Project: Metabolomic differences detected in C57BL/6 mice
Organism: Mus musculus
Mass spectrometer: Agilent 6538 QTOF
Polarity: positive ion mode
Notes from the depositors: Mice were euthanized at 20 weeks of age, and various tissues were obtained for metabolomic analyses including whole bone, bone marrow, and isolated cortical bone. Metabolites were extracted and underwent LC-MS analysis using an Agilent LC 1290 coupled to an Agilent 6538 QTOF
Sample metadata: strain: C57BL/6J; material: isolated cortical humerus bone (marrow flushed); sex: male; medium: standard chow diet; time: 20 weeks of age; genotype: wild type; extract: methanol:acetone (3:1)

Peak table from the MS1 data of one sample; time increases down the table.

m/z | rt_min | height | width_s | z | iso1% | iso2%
617.850 | 3.09 | 2.2e3 | 14 | - | - | -
724.450 | 3.09 | 1.7e3 | 16 | - | - | -
615.371 | 3.09 | 1.7e3 | 20 | - | - | -
644.285 | 3.09 | 1.7e3 | 25 | - | - | -
333.112 | 3.09 | 1.6e3 | 25 | - | - | -
446.982 | 3.09 | 1.6e3 | 14 | - | - | -
269.180 | 3.09 | 1.3e3 | 14 | - | - | -
116.988 | 3.09 | 1.3e3 | 15 | - | - | -
753.969 | 3.09 | 1.3e3 | 11 | - | - | -
139.100 | 3.12 | 8.0e3 | 12 | - | - | -
340.355 | 3.12 | 6.9e3 | 5 | - | - | -
573.332 | 3.12 | 6.4e3 | 11 | - | - | -
212.997 | 3.12 | 5.0e3 | 19 | - | - | -
302.965 | 3.12 | 2.5e3 | 29 | - | - | -
506.298 | 3.12 | 2.1e3 | 12 | - | - | -
460.277 | 3.12 | 1.8e3 | 5 | - | - | -
617.227 | 3.12 | 1.7e3 | 11 | - | - | -
389.243 | 3.12 | 1.7e3 | 27 | - | - | -
370.951 | 3.12 | 1.7e3 | 12 | - | - | -
789.374 | 3.12 | 1.7e3 | 12 | - | - | -
242.283 | 3.12 | 1.5e3 | 16 | - | - | -
471.024 | 3.12 | 1.2e3 | 22 | - | - | -
431.002 | 3.14 | 5.4e3 | 15 | - | - | -
503.235 | 3.14 | 4.6e3 | 12 | - | - | -
515.985 | 3.14 | 3.8e3 | 35 | - | - | -
360.225 | 3.14 | 3.8e3 | 22 | - | - | -
565.217 | 3.14 | 3.6e3 | 12 | - | - | -
583.301 | 3.14 | 2.9e3 | 23 | - | - | -
575.816 | 3.14 | 2.5e3 | 15 | - | - | -
252.025 | 3.14 | 2.3e3 | 11 | - | - | -
178.117 | 3.14 | 2.2e3 | 14 | - | - | -
101.114 | 3.14 | 2.1e3 | 46 | - | - | -
702.951 | 3.14 | 1.6e3 | 11 | - | - | -
599.395 | 3.14 | 1.3e3 | 8 | - | - | -
327.996 | 3.14 | 1.3e3 | 15 | - | - | -
188.026 | 3.14 | 1.3e3 | 11 | - | - | -
196.977 | 3.16 | 6.4e3 | 11 | - | - | -
151.121 | 3.16 | 3.8e3 | 20 | - | - | -
589.305 | 3.16 | 3.1e3 | 14 | - | - | -
536.286 | 3.16 | 3.0e3 | 19 | - | - | -
